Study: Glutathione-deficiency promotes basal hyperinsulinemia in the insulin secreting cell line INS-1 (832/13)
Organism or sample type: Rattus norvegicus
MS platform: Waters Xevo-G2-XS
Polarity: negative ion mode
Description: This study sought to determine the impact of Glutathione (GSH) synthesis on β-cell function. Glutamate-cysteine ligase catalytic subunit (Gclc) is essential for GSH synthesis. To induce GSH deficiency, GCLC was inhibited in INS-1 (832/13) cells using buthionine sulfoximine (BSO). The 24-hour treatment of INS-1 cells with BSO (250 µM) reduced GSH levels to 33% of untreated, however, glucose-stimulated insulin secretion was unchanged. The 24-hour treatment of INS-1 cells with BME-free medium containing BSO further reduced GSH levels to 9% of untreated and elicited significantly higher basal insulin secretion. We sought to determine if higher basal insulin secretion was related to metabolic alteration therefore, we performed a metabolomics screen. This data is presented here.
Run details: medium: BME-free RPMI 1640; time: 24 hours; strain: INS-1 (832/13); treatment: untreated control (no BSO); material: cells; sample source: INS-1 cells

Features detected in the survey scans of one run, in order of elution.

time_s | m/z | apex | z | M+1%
312 | 1181.027 | 6.6e3 | - | -
312 | 1166.045 | 6.2e3 | - | -
312 | 882.054 | 2.3e4 | - | -
312 | 1128.065 | 1.7e4 | - | -
312 | 1001.012 | 1.1e4 | - | -
312 | 441.998 | 7.7e3 | - | -
312 | 63.924 | 7.7e3 | - | -
313 | 1043.381 | 8.3e4 | - | -
313 | 716.803 | 5.9e4 | - | -
313 | 961.617 | 2.6e4 | - | -
313 | 1043.642 | 8.3e3 | - | -
313 | 1125.393 | 4.4e4 | - | -
313 | 879.588 | 4.2e4 | - | -
313 | 1032.045 | 7.4e3 | - | -
313 | 965.058 | 6.0e3 | - | -
314 | 949.039 | 4.4e4 | - | -
314 | 1196.044 | 6.0e3 | - | -
314 | 307.027 | 6.4e4 | - | -
314 | 1122.986 | 1.3e4 | 1 | 36
314 | 780.021 | 8.7e3 | - | -
314 | 511.020 | 7.6e3 | - | -
314 | 1040.981 | 1.0e4 | 1 | 33
314 | 1152.017 | 7.4e3 | - | -
314 | 1183.007 | 2.6e4 | 1 | 36
315 | 388.226 | 4.3e4 | - | -
315 | 1101.003 | 2.3e4 | 1 | 33
315 | 1019.001 | 2.1e4 | 1 | 34
315 | 936.997 | 1.7e4 | 1 | 28
315 | 1168.992 | 1.0e4 | 1 | 40
315 | 1086.989 | 9.3e3 | 1 | 37
315 | 1004.979 | 7.0e3 | - | -
315 | 388.391 | 2.0e4 | - | -
315 | 306.199 | 1.5e4 | - | -
315 | 1055.006 | 1.3e4 | - | -
315 | 811.116 | 7.8e3 | - | -
315 | 1004.989 | 7.4e3 | - | -
315 | 526.979 | 6.5e3 | - | -
315 | 854.995 | 1.5e4 | - | -
315 | 1054.995 | 1.2e4 | 1 | 26
315 | 223.292 | 1.2e4 | - | -
315 | 772.992 | 1.1e4 | 1 | 28
315 | 608.983 | 9.5e3 | - | -
315 | 1002.005 | 5.7e3 | - | -
316 | 591.020 | 3.7e4 | 1 | 14
316 | 373.205 | 2.3e4 | - | -
316 | 59.014 | 1.9e4 | - | -
316 | 291.178 | 9.0e3 | - | -
316 | 862.003 | 7.8e3 | - | -
316 | 1078.987 | 7.6e3 | - | -
316 | 1121.989 | 6.9e3 | - | -
316 | 1037.989 | 6.6e3 | - | -
316 | 1119.997 | 6.2e3 | - | -
316 | 526.988 | 6.0e3 | - | -
316 | 427.016 | 5.9e4 | 1 | 9
316 | 1090.976 | 5.5e4 | 1 | 23
316 | 1172.978 | 5.4e4 | 1 | 24
316 | 874.976 | 3.3e4 | 1 | 19
316 | 956.980 | 3.1e4 | 1 | 22
316 | 914.982 | 1.0e4 | - | -
316 | 996.983 | 8.3e3 | - | -
316 | 955.989 | 8.3e3 | - | -
316 | 729.107 | 7.9e3 | - | -
316 | 1071.983 | 7.3e3 | 1 | 50
316 | 1106.974 | 6.8e3 | - | -
316 | 1039.987 | 6.7e3 | - | -
316 | 1188.975 | 5.8e3 | - | -
316 | 642.980 | 7.9e4 | 1 | 13
316 | 509.018 | 5.7e4 | 1 | 12
316 | 410.985 | 5.3e4 | 1 | 9
316 | 492.987 | 4.5e4 | 1 | 11
316 | 1008.973 | 4.1e4 | 1 | 26
316 | 792.973 | 3.0e4 | 1 | 19
316 | 1158.963 | 2.7e4 | 1 | 27
316 | 710.968 | 2.4e4 | 1 | 17
316 | 832.981 | 1.3e4 | 1 | 29
316 | 942.985 | 1.2e4 | - | -
316 | 750.977 | 1.2e4 | - | -
316 | 791.981 | 1.1e4 | - | -
316 | 1024.985 | 9.3e3 | - | -
316 | 873.982 | 8.8e3 | - | -
316 | 907.978 | 8.1e3 | 1 | 37
316 | 989.980 | 7.0e3 | 1 | 44
316 | 967.967 | 6.3e3 | - | -
317 | 345.013 | 5.4e4 | - | -
317 | 560.977 | 3.5e4 | 1 | 11
317 | 1076.960 | 3.1e4 | 1 | 24
317 | 926.968 | 2.5e4 | 1 | 24
317 | 263.013 | 1.7e4 | - | -
317 | 860.988 | 1.3e4 | - | -
317 | 825.974 | 1.1e4 | - | -
317 | 784.973 | 1.1e4 | 1 | 26
317 | 194.986 | 8.7e3 | - | -
317 | 733.026 | 7.2e3 | - | -
317 | 709.977 | 6.3e3 | - | -
317 | 900.968 | 5.8e3 | - | -
317 | 994.958 | 2.2e4 | 1 | 23
317 | 323.016 | 2.1e4 | - | -
317 | 263.010 | 1.8e4 | - | -
317 | 487.019 | 1.7e4 | - | -
317 | 495.002 | 1.4e4 | - | -
